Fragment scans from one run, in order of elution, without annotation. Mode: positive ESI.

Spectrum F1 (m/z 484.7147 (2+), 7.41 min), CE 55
faint [below 5%] at m/z 260.1190 / 181.0927 / 165.0699 / 204.4765 / 221.9853 / 129.1026 / 203.9751 / 242.1079 / 249.9798.
moderate [5-20%] at m/z 70.0659 / 262.1139 / 84.0814 / 261.1220.
intense [above 20% of base peak] at m/z 179.0858 / 178.0778 / 180.0893.

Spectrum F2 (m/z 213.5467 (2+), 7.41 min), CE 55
intense [above 20% of base peak] at m/z 84.9604 / 179.0864 / 178.0785 / 56.9656 / 304.8693 / 203.4907 / 86.0970 / 180.0894 / 141.0701 / 203.5024 / 72.0816 / 95.0859 / 85.0403 / 81.0705 / 140.1434 / 185.0712 / 84.0814 / 88.0765 / 67.0550 / 425.4891 / 183.0449 / 102.9707 / 74.2411 / 79.3454 / 65.7403 / 71.2186 / 127.6676 / 82.0661.

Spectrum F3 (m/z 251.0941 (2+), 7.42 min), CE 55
faint [below 5%] at m/z 272.0918 / 257.1009 / 279.1132 / 238.0869 / 233.0448 / 270.0762 / 203.0339 / 239.0708 / 185.0238 / 184.0289 / 257.0812.
moderate [5-20%] at m/z 180.0892 / 254.0814 / 215.0340.
intense [above 20% of base peak] at m/z 179.0859 / 178.0779 / 256.0970 / 274.1075.

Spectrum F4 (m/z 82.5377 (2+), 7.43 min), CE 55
faint [below 5%] at m/z 62.0247 / 121.9582 / 80.9320 / 60.9585 / 58.9986 / 76.7873 / 88.0239 / 76.7654 / 87.5945 / 121.0299 / 55.8655 / 150.9662 / 65.2303 / 60.3929 / 75.8223.
moderate [5-20%] at m/z 100.0249 / 82.5377 / 72.0287 / 55.0552 / 76.5158 / 79.0186 / 71.5302 / 58.5055 / 148.9690.
intense [above 20% of base peak] at m/z 56.9657 / 71.0299 / 67.5107 / 80.0351.

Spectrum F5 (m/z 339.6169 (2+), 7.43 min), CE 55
faint [below 5%] at m/z 181.0920 / 202.1077 / 70.6434 / 209.2541 / 67.8472 / 81.0706 / 121.1018 / 321.9157 / 120.0814 / 270.0530 / 451.1810 / 67.8679 / 65.3610 / 344.8250 / 83.7676 / 100.8732 / 315.2833 / 76.7806 / 67.8453 / 297.5422 / 213.5055 / 65.5363 / 112.1126 / 57.5693.
moderate [5-20%] at m/z 180.0894 / 84.0814.
intense [above 20% of base peak] at m/z 179.0860 / 178.0780.

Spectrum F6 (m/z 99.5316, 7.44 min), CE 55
faint [below 5%] at m/z 71.0500 / 82.0634 / 60.9321.
moderate [5-20%] at m/z 82.0657 / 60.9031.
intense [above 20% of base peak] at m/z 58.0296 / 69.0343 / 72.0452.

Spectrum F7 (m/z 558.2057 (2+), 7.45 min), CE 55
faint [below 5%] at m/z 406.1769 / 203.5727 / 315.1165 / 304.8681 / 364.1659 / 254.0817.
moderate [5-20%] at m/z 180.0892 / 272.0921 / 426.1490.
intense [above 20% of base peak] at m/z 179.0859 / 178.0780.

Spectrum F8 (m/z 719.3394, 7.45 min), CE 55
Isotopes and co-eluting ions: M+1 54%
faint [below 5%] at m/z 84.0815 / 127.0869 / 133.0611 / 180.0892 / 213.0871.
moderate [5-20%] at m/z 178.0779.
intense [above 20% of base peak] at m/z 70.0659 / 179.0859.

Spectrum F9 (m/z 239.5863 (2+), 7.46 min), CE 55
faint [below 5%] at m/z 233.0451 / 185.0601 / 254.0820 / 183.0446 / 272.0917 / 56.9656 / 279.1136 / 252.0657 / 167.0858 / 231.0658.
moderate [5-20%] at m/z 256.0972 / 202.8097 / 274.1078 / 304.8690 / 215.0340 / 187.0758 / 84.9604.
intense [above 20% of base peak] at m/z 179.0861 / 178.0780 / 180.0892.

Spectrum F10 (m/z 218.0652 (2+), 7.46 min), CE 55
faint [below 5%] at m/z 185.0603 / 183.0446 / 84.9604 / 231.0659 / 170.0129 / 205.0862 / 160.0284 / 147.9919 / 146.9965 / 144.0810 / 142.0178 / 174.0440 / 304.8789 / 171.0444 / 176.0601 / 143.0494 / 203.1429 / 190.0390 / 190.0294 / 188.0234 / 233.0449.
moderate [5-20%] at m/z 180.0893 / 56.9657 / 187.0759 / 189.0549 / 202.9049.
intense [above 20% of base peak] at m/z 179.0861 / 178.0780.

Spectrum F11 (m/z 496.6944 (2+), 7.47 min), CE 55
faint [below 5%] at m/z 84.0814 / 286.1346 / 207.3237.
moderate [5-20%] at m/z 180.0893 / 70.0659.
intense [above 20% of base peak] at m/z 179.0859 / 178.0780.

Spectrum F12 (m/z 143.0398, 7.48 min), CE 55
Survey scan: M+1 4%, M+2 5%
moderate [5-20%] at m/z 84.9603 / 102.0136 / 65.8880 / 115.8922.
intense [above 20% of base peak] at m/z 138.0343 / 97.0081 / 120.0239 / 78.9978 / 60.9873.

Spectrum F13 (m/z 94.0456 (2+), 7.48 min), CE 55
moderate [5-20%] at m/z 71.0298 / 102.5097 / 92.0003 / 123.9551 / 67.0550 / 80.9320 / 132.9554 / 90.5313 / 82.5376 / 80.0350 / 53.0395 / 162.9844 / 166.9793 / 77.9015 / 125.2539 / 91.4821 / 158.3838 / 58.1705 / 136.3372 / 66.1293 / 65.7648 / 172.1473.
intense [above 20% of base peak] at m/z 148.9689 / 130.9586 / 91.0017 / 121.9583 / 150.9660 / 171.9851.

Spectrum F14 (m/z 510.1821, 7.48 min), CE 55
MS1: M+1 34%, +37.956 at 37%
faint [below 5%] at m/z 86.0607 / 304.8659 / 203.0290 / 132.0660 / 203.0173 / 244.1240 / 86.0972 / 260.1188 / 72.0816.
moderate [5-20%] at m/z 180.0892 / 84.0814 / 288.1133 / 70.0660 / 242.1083.
intense [above 20% of base peak] at m/z 179.0860 / 178.0780.

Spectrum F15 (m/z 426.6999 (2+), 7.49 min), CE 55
faint [below 5%] at m/z 161.9979 / 115.0870 / 97.0081 / 98.0605 / 147.0762 / 129.1025 / 120.0813 / 202.1072 / 81.0706 / 130.0501.
moderate [5-20%] at m/z 180.0891 / 176.0135 / 381.3344 / 70.0659 / 98.0971 / 84.0814 / 158.0033 / 90.0556.
intense [above 20% of base peak] at m/z 179.0859 / 380.3316 / 178.0779.

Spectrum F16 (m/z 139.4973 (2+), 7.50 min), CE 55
intense [above 20% of base peak] at m/z 174.9850 / 116.9721 / 69.0342 / 83.0497 / 93.0704 / 68.9979 / 68.5245 / 97.0651 / 60.9053 / 56.5301 / 97.0926 / 65.8793 / 66.3890 / 65.8318 / 232.3759 / 116.9666 / 51.8301 / 93.2853 / 58.7130 / 68.5221 / 106.9119.

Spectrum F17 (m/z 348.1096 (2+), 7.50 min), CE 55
faint [below 5%] at m/z 57.0707 / 89.0797 / 286.3020 / 71.0692 / 229.0858 / 211.0756 / 103.0951 / 315.1168 / 203.2280 / 329.3262 / 426.1505 / 254.0822 / 290.1035 / 364.1674 / 284.1287 / 58.0660.
moderate [5-20%] at m/z 88.0763 / 272.0918 / 102.0919 / 180.0891 / 70.0659 / 284.2951.
intense [above 20% of base peak] at m/z 179.0859 / 178.0779 / 285.2984.

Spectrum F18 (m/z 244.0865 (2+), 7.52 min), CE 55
faint [below 5%] at m/z 84.9602 / 240.1192 / 201.0187 / 62.0609 / 167.0231 / 81.0707 / 256.1144 / 84.0814 / 123.0445 / 226.2530 / 71.0863 / 105.0705 / 95.0858.
moderate [5-20%] at m/z 120.0810 / 180.0895 / 149.0123 / 260.0920 / 57.0707 / 56.9656 / 154.0739 / 258.1302 / 218.0966 / 133.0652 / 98.0606.
intense [above 20% of base peak] at m/z 179.0859 / 178.0778 / 70.0659 / 242.0812.

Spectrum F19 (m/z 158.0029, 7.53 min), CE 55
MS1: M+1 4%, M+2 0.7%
faint [below 5%] at m/z 130.0082 / 148.0187 / 60.9872.
moderate [5-20%] at m/z 120.0239.
intense [above 20% of base peak] at m/z 97.0081 / 125.0028 / 78.9977 / 106.9924.

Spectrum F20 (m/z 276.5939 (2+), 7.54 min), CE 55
faint [below 5%] at m/z 224.0706 / 198.0191 / 240.0657 / 265.0975 / 304.8725 / 371.1389 / 168.9929 / 349.1268 / 205.0139 / 259.0842 / 246.2619.
moderate [5-20%] at m/z 180.0891 / 330.1127 / 260.0921 / 187.0028 / 241.0733 / 202.5919.
intense [above 20% of base peak] at m/z 179.0859 / 178.0779 / 242.0814 / 348.1233.

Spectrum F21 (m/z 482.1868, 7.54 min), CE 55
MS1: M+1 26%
faint [below 5%] at m/z 240.0921 / 304.1087 / 174.0707 / 261.1031 / 231.0917 / 286.0975 / 214.1133 / 215.0976 / 172.0552 / 177.0454 / 224.0979 / 189.0819.
moderate [5-20%] at m/z 242.1080 / 180.0891 / 243.0923 / 84.0815.
intense [above 20% of base peak] at m/z 179.0858 / 178.0780 / 260.1188.

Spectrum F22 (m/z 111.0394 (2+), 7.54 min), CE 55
moderate [5-20%] at m/z 68.9828 / 55.0550 / 71.3710 / 65.8630 / 88.9531 / 71.3476 / 180.2634 / 186.6072 / 77.5617 / 70.9345 / 68.4096 / 181.8330 / 97.0097 / 155.8506 / 56.7137 / 153.3771 / 56.2450.
intense [above 20% of base peak] at m/z 68.9528 / 96.5313 / 203.6353 / 105.0037 / 105.5365 / 70.9425 / 107.4766 / 68.5228 / 100.0248 / 86.9933 / 106.0045.

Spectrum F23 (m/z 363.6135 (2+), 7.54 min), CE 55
faint [below 5%] at m/z 84.0815 / 203.8457 / 392.1886 / 271.2827 / 250.0181 / 224.9050 / 71.3273 / 71.3515 / 80.9392 / 309.1514 / 65.7805 / 411.6005 / 404.7764 / 549.2122 / 53.9780 / 56.9658 / 88.0764 / 337.4412 / 106.8405 / 163.1817 / 96.1749.
moderate [5-20%] at m/z 180.0892 / 203.8573 / 304.8678 / 202.1076 / 81.0706.
intense [above 20% of base peak] at m/z 179.0860 / 178.0779.

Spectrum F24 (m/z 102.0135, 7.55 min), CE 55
moderate [5-20%] at m/z 60.9873.
intense [above 20% of base peak] at m/z 97.0081 / 78.9977.

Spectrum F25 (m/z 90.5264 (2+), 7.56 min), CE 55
moderate [5-20%] at m/z 92.7288 / 66.3849 / 83.6149 / 63.0816 / 74.3880 / 68.7170 / 147.5743 / 66.0257.
intense [above 20% of base peak] at m/z 113.9642 / 56.9657 / 68.9529 / 87.0046 / 68.6607 / 71.5279 / 131.9745 / 71.5256 / 86.9980.

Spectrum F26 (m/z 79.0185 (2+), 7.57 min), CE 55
moderate [5-20%] at m/z 95.0497 / 120.0243 / 79.0219 / 74.3461 / 63.9986 / 113.9639 / 67.5106 / 68.6084 / 131.7569 / 74.3538 / 90.9483 / 69.1640 / 77.5016 / 71.3833 / 65.9416 / 82.1581 / 94.3515 / 71.7790 / 68.7012 / 65.8526 / 94.1855 / 71.4193 / 68.2958 / 58.5846.
intense [above 20% of base peak] at m/z 97.0082 / 56.9656 / 76.5159.

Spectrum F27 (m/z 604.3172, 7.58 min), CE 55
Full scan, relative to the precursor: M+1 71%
faint [below 5%] at m/z 102.0556 / 72.0815 / 70.0658.
moderate [5-20%] at m/z 180.0892.
intense [above 20% of base peak] at m/z 179.0858 / 178.0778.

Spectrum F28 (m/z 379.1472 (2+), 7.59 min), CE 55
faint [below 5%] at m/z 84.0816 / 228.0651 / 81.0705 / 114.0552 / 145.0494 / 139.0507 / 61.0300 / 60.9934 / 102.0918 / 202.1069 / 211.9143 / 265.0970 / 486.0292 / 242.0823 / 296.1282 / 305.2954 / 246.0763 / 56.9655 / 56.6813.
moderate [5-20%] at m/z 180.0889 / 70.0659.
intense [above 20% of base peak] at m/z 179.0858 / 178.0778.

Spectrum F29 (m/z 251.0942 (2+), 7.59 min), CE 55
faint [below 5%] at m/z 233.0452 / 178.9716 / 257.1007 / 238.0866 / 70.0660 / 275.1115 / 125.0713 / 270.0771 / 257.0815 / 203.0347 / 297.1239 / 184.0288 / 177.0704 / 239.0713 / 56.9657.
moderate [5-20%] at m/z 180.0891 / 254.0814 / 215.0340 / 279.1130 / 272.0918.
intense [above 20% of base peak] at m/z 179.0859 / 178.0779 / 256.0971 / 274.1076.

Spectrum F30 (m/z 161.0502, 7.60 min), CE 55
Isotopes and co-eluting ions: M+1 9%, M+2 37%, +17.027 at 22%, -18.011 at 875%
faint [below 5%] at m/z 136.0550 / 78.9977 / 118.0446.
moderate [5-20%] at m/z 161.0502 / 120.0239 / 97.0081.
intense [above 20% of base peak] at m/z 138.0343.

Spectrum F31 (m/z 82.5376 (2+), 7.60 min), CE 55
faint [below 5%] at m/z 72.0286 / 121.9582 / 60.9584 / 71.5302 / 62.0245 / 66.0120 / 51.9793 / 62.5249 / 84.6527 / 74.5096 / 68.6096 / 154.7370 / 65.9523 / 65.9445 / 57.9959 / 152.9313 / 123.9548.
moderate [5-20%] at m/z 100.0247 / 67.5107 / 80.0350 / 82.5377 / 76.5158 / 55.0550 / 79.0185 / 58.5054 / 59.5219.
intense [above 20% of base peak] at m/z 56.9656 / 71.0298.

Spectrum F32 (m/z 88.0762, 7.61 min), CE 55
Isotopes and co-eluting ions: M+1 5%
faint [below 5%] at m/z 70.0659.
intense [above 20% of base peak] at m/z 88.0763.

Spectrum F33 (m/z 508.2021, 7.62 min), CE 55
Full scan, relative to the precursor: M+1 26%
faint [below 5%] at m/z 312.1135 / 250.1132 / 70.0659 / 110.0967 / 330.1243 / 257.1078 / 241.1129 / 175.0659 / 112.1125.
moderate [5-20%] at m/z 268.1238 / 286.1344 / 180.0889 / 269.1081 / 84.0814 / 287.1184 / 266.1081.
intense [above 20% of base peak] at m/z 179.0858 / 178.0779.

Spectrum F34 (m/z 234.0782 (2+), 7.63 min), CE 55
moderate [5-20%] at m/z 110.0718 / 206.0102 / 148.8065 / 88.6781 / 102.9708 / 80.8125 / 205.0768 / 71.1635 / 65.7275 / 421.6955 / 427.8715 / 50.4301 / 74.2513 / 75.2541 / 133.5810.
intense [above 20% of base peak] at m/z 187.0216 / 84.9605 / 179.0858 / 178.0781 / 165.0702 / 151.0328 / 188.0250 / 205.9856 / 304.8719 / 211.0137 / 97.0082 / 56.9657 / 180.0896.

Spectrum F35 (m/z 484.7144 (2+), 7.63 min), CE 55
faint [below 5%] at m/z 262.1145 / 167.0818 / 71.2848 / 101.8463 / 374.1735 / 120.0812 / 71.2035 / 622.2282 / 71.2978 / 532.2086 / 425.4734.
moderate [5-20%] at m/z 180.0892 / 70.0658 / 304.8769 / 84.0815.
intense [above 20% of base peak] at m/z 179.0858 / 178.0779.

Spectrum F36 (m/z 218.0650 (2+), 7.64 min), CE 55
faint [below 5%] at m/z 174.0550 / 138.9946 / 116.0021 / 158.0493 / 70.0658 / 146.0600 / 176.0594 / 304.8578 / 160.0281 / 185.0599 / 189.0553 / 183.0440 / 205.0864 / 190.0394.
moderate [5-20%] at m/z 180.0892 / 130.0653 / 56.9656 / 202.6064 / 187.0753 / 172.0755 / 304.8788 / 203.1434 / 84.0814 / 194.9750.
intense [above 20% of base peak] at m/z 179.0859 / 178.0778 / 144.0809 / 120.0811.

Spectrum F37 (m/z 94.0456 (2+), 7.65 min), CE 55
faint [below 5%] at m/z 65.8372 / 146.9125 / 68.3493 / 74.2579 / 65.8564 / 77.3945 / 67.9965 / 65.1159.
moderate [5-20%] at m/z 132.9551 / 92.0001 / 171.9846 / 91.0547 / 123.9549 / 173.9820 / 102.5095 / 67.0551 / 80.0349 / 80.9321 / 91.4819 / 65.7680 / 65.9348 / 68.5530.
intense [above 20% of base peak] at m/z 148.9689 / 121.9582 / 130.9585 / 91.0017 / 150.9658 / 71.0298.

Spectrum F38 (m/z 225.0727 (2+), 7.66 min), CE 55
faint [below 5%] at m/z 197.0597 / 219.1021 / 190.0752 / 221.0807 / 91.0547 / 79.0549 / 116.0020 / 70.0658 / 155.0493 / 140.0019.
moderate [5-20%] at m/z 201.0913 / 56.9656 / 93.0704 / 180.0890 / 99.0557 / 84.0814 / 209.1287 / 158.0127 / 125.0712 / 203.0703 / 127.0870 / 229.0496 / 202.6856 / 157.0651 / 84.9603 / 247.0595.
intense [above 20% of base peak] at m/z 179.0859 / 178.0779.

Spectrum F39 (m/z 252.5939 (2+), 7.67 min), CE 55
faint [below 5%] at m/z 202.7978 / 112.0761 / 181.1337 / 126.0745 / 282.1128 / 71.0692 / 304.8657 / 111.0920 / 153.0661 / 194.0687 / 136.1122.
moderate [5-20%] at m/z 178.0780 / 127.0869 / 98.0605 / 84.0814 / 193.0650 / 154.0738 / 209.1286 / 180.0892 / 100.0762.
intense [above 20% of base peak] at m/z 70.0659 / 125.0712 / 179.0862.

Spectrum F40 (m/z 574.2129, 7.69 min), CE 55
faint [below 5%] at m/z 84.0813 / 246.1034 / 205.1602 / 226.0771 / 352.1447 / 215.0606 / 295.0862 / 316.1240 / 205.1716 / 245.0954 / 346.1353 / 304.8765 / 353.1293 / 244.0877 / 242.0714 / 280.0640 / 107.0495.
moderate [5-20%] at m/z 334.1338 / 180.0890 / 323.1188 / 70.0659 / 228.0924 / 202.0402.
intense [above 20% of base peak] at m/z 179.0858 / 178.0778.

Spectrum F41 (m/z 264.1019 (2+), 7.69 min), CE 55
faint [below 5%] at m/z 229.0498 / 304.8683 / 298.1072 / 305.1290 / 219.1744 / 264.1017 / 283.1164 / 259.0602 / 278.0817 / 262.0862 / 166.0867 / 296.0925 / 71.0863 / 271.0972 / 283.0969 / 211.0395.
moderate [5-20%] at m/z 300.1232 / 180.0891 / 241.0498 / 280.0972.
intense [above 20% of base peak] at m/z 179.0858 / 178.0778 / 120.0811 / 282.1126.

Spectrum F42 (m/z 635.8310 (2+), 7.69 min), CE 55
faint [below 5%] at m/z 120.0812 / 211.1075.
moderate [5-20%] at m/z 180.0891 / 129.1025.
intense [above 20% of base peak] at m/z 179.0858 / 178.0779.

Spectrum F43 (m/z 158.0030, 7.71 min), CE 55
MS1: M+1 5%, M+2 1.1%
faint [below 5%] at m/z 130.0082 / 148.0185 / 60.9873.
moderate [5-20%] at m/z 120.0239.
intense [above 20% of base peak] at m/z 97.0081 / 125.0028 / 106.9924 / 78.9977.

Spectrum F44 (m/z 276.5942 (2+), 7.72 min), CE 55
faint [below 5%] at m/z 241.0731 / 93.0703 / 224.0710 / 265.0974 / 91.0548 / 273.0424 / 371.1390 / 304.8770 / 264.1190 / 70.0659 / 208.2672 / 95.0860 / 107.0860 / 243.0838 / 240.0657 / 284.1465 / 168.9921 / 282.1294 / 372.1416 / 179.1178.
moderate [5-20%] at m/z 348.1231 / 180.0890 / 260.0923 / 330.1120 / 187.0027.
intense [above 20% of base peak] at m/z 179.0859 / 178.0779 / 242.0814.

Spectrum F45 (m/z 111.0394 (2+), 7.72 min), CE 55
intense [above 20% of base peak] at m/z 68.9528 / 105.0037 / 207.1566 / 96.5314 / 100.0246 / 86.9932 / 70.9426 / 105.5364 / 123.0143 / 108.0392 / 68.3513 / 88.9529 / 84.4048 / 94.8670 / 189.9307 / 65.7698 / 67.7036 / 59.0344 / 78.3054 / 60.8707 / 68.0584 / 77.3682 / 65.6281 / 71.1804 / 130.9771 / 187.1531.

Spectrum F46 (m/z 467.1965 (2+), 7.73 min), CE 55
faint [below 5%] at m/z 265.0862 / 84.0815 / 305.1290.
moderate [5-20%] at m/z 282.1126 / 180.0889 / 326.1026 / 300.1234 / 283.0972 / 308.0919 / 70.0659.
intense [above 20% of base peak] at m/z 179.0858 / 178.0779.

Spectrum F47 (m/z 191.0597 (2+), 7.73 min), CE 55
faint [below 5%] at m/z 109.0653 / 130.1057 / 134.9547 / 72.9379 / 226.9655 / 105.0706 / 91.0548 / 118.0658 / 150.0072 / 208.7517.
moderate [5-20%] at m/z 85.0847 / 208.9555 / 130.0653 / 152.9653 / 129.1025 / 170.9759 / 130.0864 / 144.0809 / 56.9657 / 180.0892 / 149.9534 / 165.0702 / 131.0899.
intense [above 20% of base peak] at m/z 105.9634 / 119.0494 / 179.0859 / 84.0814 / 178.0779.

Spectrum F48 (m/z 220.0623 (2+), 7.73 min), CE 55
faint [below 5%] at m/z 412.5488 / 258.6604 / 215.9655 / 119.0856 / 180.0888 / 208.0444 / 65.7631.
moderate [5-20%] at m/z 179.0855 / 178.0778 / 84.0815 / 91.0549 / 204.1470 / 156.9747 / 130.0655 / 145.0842 / 107.0858 / 121.1018 / 97.0082 / 196.9328 / 56.9657 / 304.8786 / 67.0549 / 60.8290 / 133.1011.
intense [above 20% of base peak] at m/z 174.9851 / 203.1435 / 198.0011 / 120.0811.

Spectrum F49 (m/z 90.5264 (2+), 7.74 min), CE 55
moderate [5-20%] at m/z 71.4113 / 81.0408 / 127.9795 / 141.9914 / 64.1065 / 112.9488 / 71.4644 / 75.1133 / 155.0483 / 51.7626 / 72.5596 / 121.2961 / 77.8085 / 66.0548.
intense [above 20% of base peak] at m/z 113.9641 / 68.9528 / 56.9656 / 72.9378 / 76.5159 / 87.0046 / 131.9743 / 115.9643.

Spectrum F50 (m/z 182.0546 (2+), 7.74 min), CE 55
faint [below 5%] at m/z 130.0178 / 139.0180 / 159.0443 / 169.8946 / 176.9814 / 153.9082 / 131.9742 / 141.0339 / 164.0709 / 148.0281 / 56.0503.
moderate [5-20%] at m/z 116.0022 / 180.0848 / 136.0283 / 152.0623 / 154.9074 / 113.9641 / 56.9656 / 154.0732 / 134.0129 / 100.0075.
intense [above 20% of base peak] at m/z 179.0859 / 178.0779 / 153.0702 / 118.0179 / 97.9919.

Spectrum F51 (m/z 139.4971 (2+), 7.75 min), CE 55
intense [above 20% of base peak] at m/z 116.9723 / 69.0343 / 174.9847 / 60.8978 / 57.9356 / 97.0651 / 101.9846 / 54.7169 / 276.6674 / 155.6689 / 112.0095 / 131.0213 / 73.0869 / 111.9687 / 154.7112 / 78.7318 / 177.1030 / 56.6107 / 56.5837 / 58.4201 / 50.8531 / 129.2206 / 77.5111 / 65.8886 / 52.1518 / 50.4528 / 102.0494.

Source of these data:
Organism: Bacteroides thetaiotaomicron
Acquired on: Thermo Q-Exactive HF
Material: microbial cells
Treatment: 13C-labelled inulin tracer
Strain: ATCC 29148
Time: 24 h
Method: Fmoc-derivatization-LC-HRMS
Sample: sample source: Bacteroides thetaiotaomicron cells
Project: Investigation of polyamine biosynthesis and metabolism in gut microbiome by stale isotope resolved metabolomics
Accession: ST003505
